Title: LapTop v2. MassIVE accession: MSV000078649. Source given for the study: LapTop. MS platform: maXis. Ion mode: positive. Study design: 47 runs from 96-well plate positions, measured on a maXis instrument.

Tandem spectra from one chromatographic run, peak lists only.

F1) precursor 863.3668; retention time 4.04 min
93.0691 229, 107.0501 299, 145.0644 330
157.1004 341, 167.0704 401, 175.0344 398
185.1349 398, 205.0479 999, 205.0845 271
238.1484 245, 245.1511 231, 275.1738 268
327.1284 274, 421.2624 251, 429.1526 324
440.1440 370, 459.1455 229, 861.3055 257

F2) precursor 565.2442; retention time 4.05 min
103.0539 237, 105.0674 218, 125.0599 207
133.0305 281, 137.0602 270, 149.0596 234
153.0566 400, 165.0508 211, 167.0707 999
181.0471 366, 184.0738 229, 252.0758 258
277.0851 345, 295.0988 350, 323.0943 537
335.1857 215, 355.1187 254, 563.3545 545

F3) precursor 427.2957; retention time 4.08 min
115.0365 984, 145.1034 910, 147.0858 745
151.0837 864, 154.0977 775, 162.0653 775
173.0945 745, 187.0653 850, 197.0423 805
203.1093 880, 205.0866 805, 238.0134 805
239.1252 999, 265.0896 775, 267.1662 910
375.2397 924, 378.2272 864, 425.2677 835

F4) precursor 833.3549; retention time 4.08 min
107.0868 323, 175.0365 676, 175.0745 300
181.0475 326, 181.0898 326, 193.0930 346
193.1239 360, 203.0709 330, 205.0472 999
207.0681 762, 237.1449 303, 415.1387 396
417.1509 556, 421.2616 410, 427.2626 559
429.1561 476, 433.2570 326, 831.2791 989

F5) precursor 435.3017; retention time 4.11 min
105.0359 385, 105.0704 519, 153.0971 352
181.0485 597, 205.1322 368, 208.0705 424
251.1221 653, 251.1643 391, 291.1919 446
321.1696 368, 335.1797 848, 377.1861 435
377.2366 547, 379.2063 491, 417.2517 999
419.2752 910, 433.2217 636, 433.2502 876

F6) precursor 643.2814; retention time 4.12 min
131.0471 133, 148.0517 148, 161.0566 107
167.0698 811, 168.0718 165, 173.0600 163
181.0499 999, 182.0510 203, 187.0732 117
191.0706 701, 192.0774 113, 205.0906 131
209.0824 117, 225.0721 106, 235.0957 164
385.1266 171, 387.1404 180, 417.1539 175

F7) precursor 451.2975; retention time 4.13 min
96.0404 121, 167.0625 142, 177.9260 121
249.1105 119, 251.1236 199, 251.1707 138
267.1584 119, 268.0896 123, 291.1651 169
309.1669 162, 335.1835 999, 336.1815 169
349.2009 146, 377.1881 265, 378.1996 156
393.2234 339, 433.2570 210, 449.2494 171

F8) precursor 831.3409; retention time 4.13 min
110.0726 126, 119.0508 146, 145.1073 124
167.0707 220, 171.0785 269, 175.0356 999
177.0914 156, 181.0502 201, 191.0679 126
205.0481 613, 207.0674 147, 262.1096 135
408.1163 139, 421.1185 162, 429.1538 180
439.1369 184, 453.1481 381, 621.1771 199

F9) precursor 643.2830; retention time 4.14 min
103.0513 83, 105.0688 112, 117.0716 95
123.0479 85, 133.0638 84, 167.0705 719
168.0750 102, 173.0608 132, 176.0488 131
179.0727 156, 181.0501 999, 191.0722 295
203.0681 119, 205.0868 116, 267.1004 93
274.0513 93, 387.1449 149, 417.1542 155

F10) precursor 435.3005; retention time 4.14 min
122.0331 303, 135.0814 288, 163.9057 293
168.2133 278, 177.0681 323, 190.0655 399
207.1019 308, 251.1219 414, 261.1958 288
272.9069 283, 317.1411 318, 319.1551 394
335.1825 964, 377.1891 388, 417.2637 500
418.2636 379, 433.2182 444, 433.2552 999

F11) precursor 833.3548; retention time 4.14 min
119.0884 423, 147.0437 435, 153.0551 512
167.0672 685, 173.1321 367, 175.0349 999
181.0484 500, 205.0443 842, 207.0659 359
223.1346 395, 232.0757 399, 371.1455 374
385.1266 342, 417.1544 367, 429.1525 387
453.1513 447, 454.1535 439, 831.2921 886

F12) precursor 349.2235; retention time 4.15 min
57.0659 644, 87.9999 697, 103.0530 657
163.0032 723, 178.0903 618, 180.0916 670
181.0937 697, 181.9135 670, 189.1315 644
211.0468 618, 215.0816 618, 222.0577 684
251.1233 960, 256.0886 644, 283.6979 631
332.2336 749, 333.2093 775, 347.1891 999

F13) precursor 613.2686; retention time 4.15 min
137.0615 243, 163.0741 367, 167.0712 736
174.0680 232, 181.0494 999, 182.0499 225
187.0767 248, 191.0717 732, 263.0703 267
280.0757 272, 295.0946 409, 296.1012 385
323.0897 555, 325.1076 214, 335.0950 217
335.1737 219, 353.1012 435, 355.1169 475

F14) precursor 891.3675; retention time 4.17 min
133.0648 222, 157.0996 233, 165.0890 228
167.0767 351, 167.1065 225, 177.0504 281
177.0911 364, 181.0503 276, 191.0736 204
205.0462 999, 205.1261 220, 297.1988 217
355.1142 225, 453.1579 220, 487.1582 206
489.1793 206, 664.1824 204, 697.2424 244

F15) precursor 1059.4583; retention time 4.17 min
115.0513 438, 167.0699 659, 170.0974 431
181.0629 362, 205.0452 695, 207.0647 797
249.0746 416, 313.1758 308, 355.1458 293
385.1165 297, 415.1331 304, 429.1542 507
434.1541 293, 482.2679 293, 563.2935 322
649.2229 999, 679.2335 637, 1057.3595 720

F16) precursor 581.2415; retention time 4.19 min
133.0253 187, 151.0397 380, 165.0540 191
167.0714 222, 253.0854 257, 263.0666 215
267.1013 294, 295.0942 285, 296.0997 220
323.0917 999, 324.0972 235, 327.1192 208
339.1193 253, 347.1824 189, 355.1184 505
356.1210 323, 521.2917 206, 579.3491 683

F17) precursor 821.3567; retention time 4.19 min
123.0445 140, 137.0606 312, 163.0757 131
167.0702 304, 179.0696 176, 181.0481 999
181.0851 170, 182.0580 139, 191.0724 383
207.0644 207, 233.0776 132, 235.0954 111
263.0867 142, 289.0986 135, 339.1147 114
349.2030 127, 417.1531 149, 641.2258 213

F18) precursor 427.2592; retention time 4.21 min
109.1004 238, 117.0673 321, 123.0441 396
167.0709 669, 171.1031 361, 182.0852 251
184.0709 246, 195.0973 313, 199.0291 238
211.0498 246, 211.0927 999, 217.1465 251
245.1427 251, 267.0616 335, 267.1205 357
268.1295 246, 289.1838 242, 324.1606 255

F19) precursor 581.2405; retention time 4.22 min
117.0701 156, 151.0408 184, 153.0550 223
162.0645 156, 191.0763 170, 207.0857 174
223.0769 247, 247.0704 168, 252.0794 170
323.0931 345, 337.2050 198, 353.2280 160
367.1185 160, 385.1219 254, 463.2681 379
465.2788 209, 466.2841 158, 579.3439 999

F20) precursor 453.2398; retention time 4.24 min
103.0611 409, 128.1422 448, 133.1018 543
158.9238 425, 177.1073 448, 179.0764 417
192.9354 456, 207.1421 448, 209.0823 519
259.0952 480, 265.0905 448, 268.1352 425
273.1667 488, 304.1539 417, 389.2117 425
423.2644 425, 433.2616 653, 451.2671 999

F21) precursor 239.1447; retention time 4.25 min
82.9555 33, 92.8824 32, 105.0337 999
106.0370 152, 115.0514 34, 123.0460 32
128.0589 30, 129.0758 31, 160.0888 32
163.0769 126, 164.0764 37, 165.0765 37
187.0343 37

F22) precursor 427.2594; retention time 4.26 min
119.0849 666, 124.9812 428, 153.0872 500
155.0866 452, 159.0115 500, 166.1231 476
172.1017 460, 175.0859 666, 191.0880 523
211.0942 714, 239.1344 706, 243.1022 468
252.0537 468, 261.1095 539, 265.1283 436
403.2194 460, 424.2590 507, 425.2478 999

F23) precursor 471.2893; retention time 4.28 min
123.0788 151, 131.0820 151, 133.0965 249
166.0974 174, 171.0623 190, 171.1013 165
189.0506 224, 196.1750 235, 202.9477 190
228.1169 171, 252.2115 168, 261.1127 999
275.1685 190, 283.1790 157, 353.0058 154
435.2241 176, 455.0383 162, 469.2260 157

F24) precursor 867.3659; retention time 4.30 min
103.0535 173, 125.0580 206, 131.0535 197
137.0589 184, 149.0610 184, 151.0783 220
167.0711 548, 173.0602 280, 181.0491 999
191.0714 376, 207.0645 185, 233.0807 184
235.0940 182, 357.1300 192, 385.1269 271
386.1340 254, 387.1453 192, 641.2205 252

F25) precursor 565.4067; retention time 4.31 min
125.0933 157, 165.0515 147, 167.0692 120
189.0885 147, 223.1326 130, 262.2060 114
267.0551 114, 279.1550 122, 283.1088 107
331.1751 158, 371.1444 106, 393.1906 112
447.2722 132, 463.2611 242, 545.3545 104
547.3561 201, 548.3065 106, 563.3500 999

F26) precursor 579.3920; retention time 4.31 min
153.0539 280, 167.0694 262, 181.0505 325
267.1615 457, 333.1934 250, 335.1812 382
353.1911 265, 365.2251 283, 375.2182 265
379.2096 560, 439.2770 286, 461.2534 385
463.2646 779, 464.2583 295, 487.3123 253
521.3101 352, 559.3281 250, 577.3306 999

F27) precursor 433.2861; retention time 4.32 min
64.8995 574, 165.0563 441, 167.0687 476
168.0767 436, 181.0489 999, 182.0556 410
183.0633 446, 191.0759 758, 193.0882 497
208.0719 932, 209.0794 610, 225.0741 400
226.0836 886, 233.0793 405, 293.1343 430
347.2244 420, 377.2262 564, 431.2561 897

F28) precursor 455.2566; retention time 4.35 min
97.1028 170, 105.0682 99, 115.0743 99
125.0954 139, 169.0949 175, 171.1015 217
181.0450 134, 196.0944 107, 211.0950 602
213.0683 101, 216.9522 103, 236.0967 166
245.1376 262, 246.1461 161, 249.1513 163
267.1212 999, 307.1403 114, 452.8608 105

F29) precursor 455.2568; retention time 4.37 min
97.1080 159, 121.0815 162, 123.0875 215
128.0611 179, 138.0582 176, 161.0919 162
171.1035 277, 188.1481 179, 191.1468 165
193.0885 229, 211.0968 999, 229.0940 193
242.1449 176, 245.1400 305, 267.1233 599
268.1270 322, 441.2225 185, 453.2456 260

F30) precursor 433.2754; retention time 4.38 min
93.0664 134, 97.0998 177, 97.1152 153
115.0556 143, 125.0944 464, 134.1077 136
145.1017 187, 171.1008 524, 180.0808 145
189.1132 164, 227.1273 641, 228.1325 196
229.1311 170, 245.1369 999, 397.2238 309
415.2224 153, 417.2615 326, 431.2466 175

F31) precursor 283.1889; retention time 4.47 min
97.9893 86, 103.0574 92, 105.9047 88
107.0493 999, 108.0534 151, 116.0668 94
119.0877 109, 133.0682 113, 143.0847 88
147.0789 165, 157.9951 100, 168.0793 115
182.1040 101, 193.0597 96, 228.1861 119
229.0881 90, 230.0553 111, 265.1423 157

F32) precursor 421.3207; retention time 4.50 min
111.0805 213, 121.0626 231, 122.0617 166
158.0976 145, 159.0617 147, 161.0575 147
197.1344 181, 233.0570 205, 268.1025 145
291.1003 173, 309.1081 210, 311.9156 171
352.1325 218, 361.2344 202, 403.2771 297
403.3529 150, 419.2371 999, 419.2727 723

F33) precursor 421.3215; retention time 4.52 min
109.0672 163, 119.0845 176, 121.0838 173
139.0484 211, 159.1244 167, 167.0856 163
208.1048 170, 209.1216 163, 238.2219 173
252.0884 167, 261.1156 390, 275.0894 182
300.1063 176, 361.2357 358, 402.2975 176
403.2779 688, 419.2368 999, 419.2698 695

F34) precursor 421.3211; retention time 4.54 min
95.0626 154, 108.9011 151, 115.0578 160
119.0846 169, 147.0485 261, 148.1163 154
167.0034 166, 222.9952 157, 227.0340 191
261.1490 163, 287.1516 157, 291.1010 172
305.1682 184, 315.2151 166, 362.2644 163
404.2850 246, 419.2435 639, 419.2748 999

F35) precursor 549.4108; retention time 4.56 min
95.0529 142, 191.1165 154, 207.0932 160
247.1306 162, 249.1478 181, 251.1240 166
279.1625 164, 281.1585 142, 305.1670 152
314.1812 140, 333.1945 209, 335.1864 302
351.1511 166, 361.2126 170, 435.2350 150
447.2849 138, 491.2641 168, 547.3615 999

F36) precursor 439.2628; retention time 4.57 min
116.1460 290, 125.8295 325, 139.0248 296
182.0958 348, 191.0340 296, 191.7686 337
200.0964 319, 211.0973 691, 228.0837 523
234.1631 290, 235.1405 436, 267.1848 586
274.2125 331, 279.1442 314, 361.1068 314
404.2738 337, 436.2743 999, 437.2836 743

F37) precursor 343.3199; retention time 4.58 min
105.0330 38, 183.1752 111, 240.2328 999
241.2338 150

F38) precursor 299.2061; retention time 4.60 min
107.0458 86, 107.0682 88, 111.0784 146
119.0855 90, 133.0712 86, 146.0446 83
167.1087 101, 179.0896 90, 189.0221 104
193.1011 94, 211.2115 94, 227.0999 113
235.0527 94, 235.1106 88, 239.1804 86
240.2328 999, 241.2410 230, 297.1543 88

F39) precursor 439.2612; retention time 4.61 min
105.0702 168, 121.1032 189, 135.0779 218
145.0999 248, 171.0909 176, 180.0782 191
185.0461 162, 187.0914 162, 196.0720 168
213.1029 179, 227.0849 174, 261.1316 176
267.1206 236, 337.1923 233, 377.2628 168
436.2782 999, 436.4737 168, 437.2709 482

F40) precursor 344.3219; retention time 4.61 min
86.8638 61, 95.0996 59, 107.0846 57
109.1024 98, 110.0934 56, 144.9820 56
158.0575 56, 183.1729 165, 184.1842 57
197.1259 55, 211.0729 56, 220.0915 69
234.0720 55, 240.2329 999, 241.2364 196
261.0963 59, 274.1139 56, 295.1421 62

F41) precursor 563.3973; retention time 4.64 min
137.0583 273, 139.0671 267, 145.0309 288
157.0668 283, 167.0674 294, 177.0553 836
178.0653 265, 189.0884 299, 217.0815 398
219.1041 286, 322.1289 254, 371.1473 542
447.2711 326, 489.2809 275, 499.2856 270
545.3511 355, 560.3288 331, 561.3358 999

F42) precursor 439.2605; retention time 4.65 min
74.9226 346, 78.0583 346, 93.0378 366
107.0703 424, 133.1024 366, 151.0765 353
153.0833 366, 176.0450 353, 177.0544 339
191.0535 359, 198.9955 359, 209.0612 392
229.1153 385, 267.1205 346, 301.2028 339
321.1530 339, 418.2594 561, 436.2837 999

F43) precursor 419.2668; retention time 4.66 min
109.1012 557, 121.0422 513, 130.0809 486
147.9809 486, 155.1104 504, 209.0814 530
227.1275 504, 227.1569 566, 233.1137 681
238.0317 557, 249.1074 583, 259.7806 583
292.2354 530, 301.0959 566, 302.1837 477
361.2343 946, 417.2122 663, 417.2538 999

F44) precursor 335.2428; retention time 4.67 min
123.0457 504, 134.0663 446, 141.0699 543
167.0753 446, 168.0715 504, 212.1229 495
218.9365 552, 226.0582 514, 230.0371 456
235.1137 436, 244.2009 446, 254.1035 495
315.1550 504, 315.7201 572, 317.2114 999
318.2195 456, 328.0783 446, 333.1961 495

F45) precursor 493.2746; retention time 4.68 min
107.0817 256, 125.0957 449, 126.1019 378
132.0592 248, 135.0536 256, 161.0996 474
167.0742 638, 211.7957 244, 225.1144 286
249.1074 999, 250.1082 449, 254.7887 265
305.1357 516, 333.1730 302, 421.2169 319
431.2714 277, 491.2953 521, 491.3339 365

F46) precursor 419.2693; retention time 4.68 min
105.0673 526, 109.1004 493, 123.0743 402
136.0816 370, 157.1021 636, 162.0677 370
171.1045 493, 173.0603 376, 181.0493 467
213.1900 448, 227.1292 493, 281.1214 428
303.1537 370, 303.2180 376, 345.2366 422
401.2646 532, 402.2455 383, 417.2563 999

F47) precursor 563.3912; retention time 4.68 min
145.0280 279, 165.0892 187, 167.0652 203
227.1313 265, 267.1541 211, 305.1755 243
309.1612 203, 335.1768 249, 335.2103 215
345.2023 229, 363.2161 251, 371.1464 219
421.2555 313, 447.2709 399, 448.2738 273
505.3121 239, 547.3555 383, 561.3354 999

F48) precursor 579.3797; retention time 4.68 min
163.1175 189, 182.0530 235, 249.1588 194
293.1725 191, 335.2196 251, 347.1838 196
363.2103 244, 363.2490 198, 377.2206 440
379.2078 191, 405.2596 191, 435.2380 254
437.2509 522, 463.2234 201, 463.2658 999
519.2900 186, 521.3023 264, 577.3334 714

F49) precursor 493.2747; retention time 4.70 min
107.0847 353, 133.0942 461, 147.0799 359
170.1040 532, 193.1281 371, 193.1647 359
199.1510 478, 209.1676 365, 211.0980 419
223.0991 377, 245.0657 514, 247.1262 550
249.1089 999, 250.8397 353, 305.1370 413
416.3095 377, 490.3094 359, 491.2997 975

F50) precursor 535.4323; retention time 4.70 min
117.0339 186, 124.9992 399, 145.0285 392
177.0570 423, 177.0838 166, 184.0725 999
186.0810 160, 191.1037 217, 193.1205 215
219.1003 464, 249.1583 208, 309.1708 296
419.2379 219, 477.2983 175, 518.3210 169
532.2903 190, 533.3103 473, 533.3751 436

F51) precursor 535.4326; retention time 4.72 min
107.0851 287, 117.0316 298, 125.0010 249
143.0848 243, 145.0317 295, 149.0578 223
157.1010 295, 166.0617 388, 177.0561 556
184.0745 999, 210.1323 223, 249.1455 278
393.2187 243, 417.2200 255, 433.2562 243
533.3096 469, 533.3301 463, 533.3814 521

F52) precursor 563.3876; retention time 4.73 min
107.0868 172, 123.0438 128, 171.1048 131
181.0481 142, 193.1212 256, 201.1304 128
277.1714 222, 353.1892 117, 363.2124 155
421.2537 123, 447.2734 294, 465.2855 134
475.3030 175, 505.3215 297, 506.3180 142
543.3314 155, 545.3352 166, 561.3389 999

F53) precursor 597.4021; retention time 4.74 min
125.1003 261, 166.0957 326, 167.1062 255
191.1085 249, 211.0890 198, 227.1309 235
245.0750 286, 245.1422 272, 267.1261 238
339.1708 218, 353.2287 501, 379.2112 304
409.2581 999, 410.2677 269, 421.2105 229
437.2455 278, 479.2667 252, 595.3437 484

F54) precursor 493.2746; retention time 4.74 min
121.0983 478, 123.0479 471, 125.0979 442
145.0994 528, 159.1113 471, 165.1266 579
167.0666 666, 191.0852 659, 223.1290 557
227.0550 536, 277.1744 514, 283.0787 514
391.2032 572, 473.2858 536, 479.2860 463
491.2484 753, 491.3021 999, 491.3594 601

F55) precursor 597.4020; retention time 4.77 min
156.9794 343, 171.1081 550, 181.0830 318
215.1165 378, 253.1092 343, 264.1093 323
335.2321 378, 353.2261 449, 377.2323 338
379.2064 323, 380.2166 701, 409.2544 999
410.2659 454, 439.2408 338, 449.2581 378
479.2645 590, 579.3565 403, 595.3451 615

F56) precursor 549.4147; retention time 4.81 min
133.0965 131, 161.1324 83, 193.1184 103
235.1001 83, 251.1278 95, 279.1579 84
309.1647 81, 321.1967 78, 333.1633 80
347.1809 85, 351.2296 82, 431.2695 161
433.2900 101, 449.2787 82, 529.3098 86
531.3662 79, 546.3553 108, 547.3613 999

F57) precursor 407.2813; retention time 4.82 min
67.8938 123, 93.0684 128, 109.0630 183
109.1025 126, 121.0399 999, 133.0957 220
139.0531 143, 177.0834 132, 183.1189 128
191.0644 121, 193.1011 132, 253.0902 121
355.2924 123, 389.2397 598, 389.2882 126
390.2522 243, 405.2274 220, 405.2594 203

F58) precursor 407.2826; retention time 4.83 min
95.0882 106, 109.0631 140, 111.0427 148
111.0763 108, 121.0389 999, 122.0475 197
130.0718 112, 152.9912 112, 191.0067 114
215.0230 110, 217.0810 118, 225.0160 119
233.1866 142, 308.1691 106, 348.1173 118
389.2397 392, 390.2430 174, 405.2272 188

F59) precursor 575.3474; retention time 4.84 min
133.0988 652, 193.1185 510, 227.1255 949
277.1737 560, 361.1996 851, 363.2188 637
393.2189 510, 403.2101 567, 403.2553 602
415.2333 652, 417.2260 532, 419.2443 949
463.2575 602, 519.2835 532, 520.2974 524
557.2980 588, 572.2872 546, 573.3336 999

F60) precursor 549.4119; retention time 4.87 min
107.0826 109, 135.0861 85, 143.0895 101
187.0752 107, 193.1175 143, 199.1554 91
249.1454 99, 279.1536 102, 333.2121 91
346.1870 109, 364.2390 112, 365.2379 96
431.2764 129, 434.2955 107, 447.2828 96
459.3039 119, 529.3549 99, 547.3591 999

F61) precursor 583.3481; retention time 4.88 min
107.0874 257, 125.0567 249, 165.0892 265
211.0989 391, 213.1114 314, 227.1286 339
233.1047 273, 337.1544 285, 364.2085 294
387.2472 261, 395.2032 799, 409.2183 604
410.2313 318, 423.2041 485, 424.1928 285
425.2056 273, 491.2402 265, 581.3224 999

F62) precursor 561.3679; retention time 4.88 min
97.1026 451, 107.0854 946, 125.0977 999
137.0950 407, 189.1260 411, 213.1173 420
227.1263 469, 293.1993 393, 319.1962 416
347.2001 442, 355.2135 592, 373.2249 486
445.2479 522, 447.2658 827, 505.3161 601
525.3036 544, 545.3459 544, 559.3204 743

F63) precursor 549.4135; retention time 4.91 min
128.9266 62, 165.0891 80, 187.1130 92
191.0990 86, 193.1247 66, 249.1492 61
319.1837 76, 347.2154 67, 361.2337 81
365.1805 60, 389.2012 66, 431.2726 154
433.2883 204, 474.2833 63, 489.3165 123
529.3489 61, 546.3525 194, 547.3596 999

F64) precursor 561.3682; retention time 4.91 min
197.1286 246, 213.1156 251, 267.1549 258
279.1539 211, 307.1862 191, 319.1790 293
361.1987 298, 363.2082 286, 363.2552 236
419.2421 365, 421.2642 301, 445.2653 268
449.2938 206, 485.2783 209, 507.3379 316
543.3125 283, 545.3373 238, 559.3246 999

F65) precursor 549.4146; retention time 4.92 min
107.0846 112, 145.1064 108, 191.0985 105
193.1172 123, 195.0933 112, 265.1669 105
293.2046 92, 307.1916 110, 333.2054 128
431.2766 336, 432.2874 107, 433.2852 148
449.2862 112, 473.2609 107, 473.2888 110
529.3329 96, 546.3509 201, 547.3577 999

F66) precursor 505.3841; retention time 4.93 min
95.0865 297, 108.1077 203, 133.0984 437
149.0955 286, 163.0615 192, 225.1292 283
232.0258 192, 277.1763 220, 277.2150 196
300.2334 248, 333.1979 339, 361.2294 189
433.8186 199, 446.2972 286, 471.2612 231
487.3318 224, 488.3397 196, 503.3229 999

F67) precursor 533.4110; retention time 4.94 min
121.0640 116, 184.0748 124, 193.1186 116
203.1048 202, 225.1232 131, 245.1379 122
249.1437 143, 267.1263 118, 269.1060 142
277.1423 139, 277.1794 173, 317.1693 143
333.2030 191, 334.2204 122, 361.2201 118
530.3608 124, 531.2964 387, 531.3636 999

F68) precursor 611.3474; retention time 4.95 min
119.0820 265, 123.0788 205, 125.0955 247
167.0706 276, 197.0837 280, 211.0932 360
227.1318 235, 249.1492 244, 267.1593 250
268.1059 208, 349.1949 220, 351.1754 256
423.1970 999, 423.2439 291, 424.2028 446
437.2160 595, 567.2942 208, 608.3445 223

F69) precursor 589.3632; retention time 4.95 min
97.1012 328, 125.0958 681, 135.0796 240
153.0922 459, 157.0881 373, 171.1011 999
213.1107 606, 227.1302 973, 245.1390 280
383.2064 391, 397.2238 278, 401.2161 846
402.2200 254, 415.2314 274, 535.2981 284
536.2975 264, 553.3008 334, 589.3643 421

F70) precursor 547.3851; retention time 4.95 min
227.1388 205, 286.1619 176, 291.1943 241
307.1844 212, 321.1547 227, 347.1867 172
375.2526 172, 389.1905 219, 431.2734 627
433.2493 172, 433.2841 188, 449.2928 179
450.2968 172, 474.2934 176, 489.2864 169
528.3022 165, 531.3597 167, 545.3439 999

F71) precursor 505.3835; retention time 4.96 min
92.1117 267, 121.0650 237, 121.1039 224
161.1022 237, 177.0899 263, 181.0884 237
182.0931 258, 218.1429 233, 251.1296 385
281.0515 229, 282.0859 284, 283.1490 254
284.1571 241, 325.2177 241, 419.2361 318
430.3469 233, 487.3406 322, 503.3224 999

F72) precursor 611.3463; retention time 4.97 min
105.0653 360, 125.0954 889, 159.1119 253
165.0876 396, 197.0769 300, 211.0894 421
225.1050 328, 227.1050 303, 227.1295 496
317.2159 275, 423.1962 999, 424.2001 574
425.2125 264, 437.2110 514, 438.2177 535
535.3234 303, 608.3846 264, 609.3329 678

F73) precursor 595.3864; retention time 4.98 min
125.0954 421, 166.1309 338, 195.1015 406
209.0793 520, 211.0894 375, 249.1468 395
351.2123 369, 381.1877 427, 389.2354 359
401.2295 354, 407.2381 583, 409.2472 432
410.2678 421, 431.2427 489, 463.2710 338
592.3486 354, 593.3219 999, 593.3628 468

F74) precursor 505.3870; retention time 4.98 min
135.1138 194, 155.1214 190, 161.1250 194
197.1317 318, 205.0411 287, 212.1086 197
217.1602 211, 237.1429 200, 251.0855 297
259.1497 225, 261.1308 190, 317.1654 301
337.2729 204, 372.2335 200, 485.3234 259
487.3398 297, 491.3773 207, 503.3329 999
